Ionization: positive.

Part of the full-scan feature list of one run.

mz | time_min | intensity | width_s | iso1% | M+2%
241.881 | 7.23 | 1.5e1 | 4 | - | -
497.133 | 7.24 | 4.4e1 | 4 | - | -
111.980 | 7.25 | 2.0e1 | 8 | - | -
112.956 | 7.25 | 1.4e1 | 7 | - | -
102.008 | 7.25 | 1.2e1 | 5 | - | -
130.008 | 7.26 | 2.0e1 | 10 | - | -
128.950 | 7.26 | 5.5e1 | 5 | - | -
100.012 | 7.27 | 7.1e0 | 4 | - | -
167.998 | 7.28 | 5.1e0 | 2 | - | -
243.893 | 7.29 | 6.1e0 | 3 | - | -
659.117 | 7.30 | 1.0e1 | 3 | - | -
143.037 | 7.30 | 9.1e0 | 6 | - | -
112.015 | 7.32 | 4.1e1 | 10 | - | -
186.957 | 7.33 | 4.9e1 | 25 | - | -
113.014 | 7.33 | 6.1e0 | 4 | - | -
117.932 | 7.34 | 9.3e0 | 4 | - | -
140.996 | 7.35 | 7.1e0 | 4 | - | -
128.949 | 7.36 | 5.4e1 | 5 | - | -
154.993 | 7.37 | 2.6e1 | 4 | - | -
100.508 | 7.37 | 1.3e1 | 11 | - | -
142.990 | 7.37 | 5.2e0 | 6 | - | -
199.990 | 7.37 | 9.3e0 | 5 | - | -
111.519 | 7.41 | 1.2e1 | 15 | - | -
116.976 | 7.42 | 6.1e0 | 6 | - | -
100.505 | 7.42 | 1.8e1 | 4 | - | -
145.929 | 7.43 | 1.3e1 | 6 | - | -
102.014 | 7.44 | 1.5e1 | 5 | - | -
137.985 | 7.44 | 1.0e1 | 4 | - | -
145.933 | 7.45 | 1.2e1 | 4 | - | -
117.934 | 7.45 | 1.1e1 | 5 | - | -
157.999 | 7.46 | 2.3e1 | 6 | - | -
128.953 | 7.47 | 5.3e1 | 11 | - | -
112.014 | 7.47 | 3.8e1 | 5 | - | -
143.960 | 7.48 | 1.1e1 | 6 | - | -
111.983 | 7.50 | 2.1e1 | 11 | - | -
208.954 | 7.50 | 8.1e0 | 5 | - | -
112.517 | 7.50 | 7.1e0 | 13 | - | -
182.976 | 7.52 | 1.5e1 | 4 | - | -
115.969 | 7.53 | 1.7e1 | 6 | - | -
141.957 | 7.53 | 4.1e1 | 7 | - | -
211.132 | 7.53 | 1.8e1 | 3 | - | -
112.952 | 7.53 | 1.1e1 | 4 | - | -
283.066 | 7.54 | 3.4e1 | 5 | - | -
511.187 | 7.54 | 7.8e0 | 3 | - | -
101.510 | 7.55 | 6.1e0 | 3 | - | -
113.967 | 7.56 | 5.0e1 | 6 | - | -
156.974 | 7.56 | 1.2e1 | 5 | - | -
102.088 | 7.56 | 1.0e1 | 5 | - | -
159.963 | 7.57 | 1.0e1 | 4 | - | -
163.106 | 7.57 | 6.1e0 | 4 | - | -
485.279 | 7.58 | 7.1e0 | 5 | - | -
133.103 | 7.59 | 3.3e1 | 4 | - | -
467.279 | 7.59 | 1.6e1 | 6 | - | -
125.092 | 7.59 | 1.3e1 | 4 | - | -
362.292 | 7.59 | 4.8e1 | 4 | - | -
683.454 | 7.59 | 3.9e1 | 4 | - | -
171.102 | 7.59 | 3.3e1 | 3 | - | -
135.114 | 7.59 | 3.2e1 | 3 | - | -
389.161 | 7.59 | 3.2e1 | 2 | - | -
251.075 | 7.59 | 1.4e1 | 3 | - | -
425.191 | 7.59 | 9.1e0 | 3 | - | -
161.126 | 7.59 | 9.1e0 | 5 | - | -
337.186 | 7.59 | 7.1e0 | 4 | - | -
383.175 | 7.60 | 9.8e0 | 4 | - | -
159.115 | 7.61 | 5.4e1 | 4 | - | -
195.584 | 7.61 | 1.2e1 | 3 | - | -
107.076 | 7.62 | 9.5e0 | 4 | - | -
612.286 | 7.63 | 2.0e1 | 5 | - | -
110.522 | 7.63 | 6.1e0 | 10 | - | -
139.989 | 7.64 | 1.6e1 | 8 | - | -
115.964 | 7.64 | 1.9e1 | 6 | - | -
102.092 | 7.64 | 9.8e0 | 4 | - | -
140.997 | 7.66 | 8.6e0 | 4 | - | -
236.951 | 7.66 | 7.1e0 | 4 | - | -
100.509 | 7.68 | 1.7e1 | 10 | - | -
143.960 | 7.68 | 1.2e1 | 6 | - | -
112.516 | 7.69 | 1.0e1 | 10 | - | -
238.062 | 7.70 | 5.2e1 | 5 | - | -
271.087 | 7.70 | 2.8e1 | 3 | - | -
169.981 | 7.70 | 1.7e1 | 6 | - | -
119.084 | 7.70 | 1.6e1 | 4 | - | -
171.149 | 7.70 | 7.1e0 | 6 | - | -
275.896 | 7.70 | 6.1e0 | 5 | - | -
111.984 | 7.70 | 2.1e1 | 9 | - | -
133.098 | 7.70 | 1.0e1 | 4 | - | -
143.042 | 7.70 | 6.1e0 | 3 | - | -
197.151 | 7.71 | 4.7e1 | 4 | - | -
279.088 | 7.71 | 4.2e1 | 2 | - | -
180.150 | 7.71 | 3.2e1 | 3 | - | -
485.262 | 7.71 | 1.2e1 | 4 | - | -
121.101 | 7.71 | 9.1e0 | 6 | - | -
184.990 | 7.71 | 7.1e0 | 7 | - | -
137.132 | 7.72 | 1.0e1 | 5 | - | -
112.016 | 7.74 | 3.7e1 | 5 | - | -
143.956 | 7.74 | 1.1e1 | 4 | - | -
154.998 | 7.75 | 2.1e1 | 4 | - | -
139.985 | 7.76 | 1.3e1 | 3 | - | -
156.959 | 7.76 | 6.1e0 | 4 | - | -
141.960 | 7.78 | 5.3e1 | 14 | - | -
158.004 | 7.79 | 2.7e1 | 2 | - | -
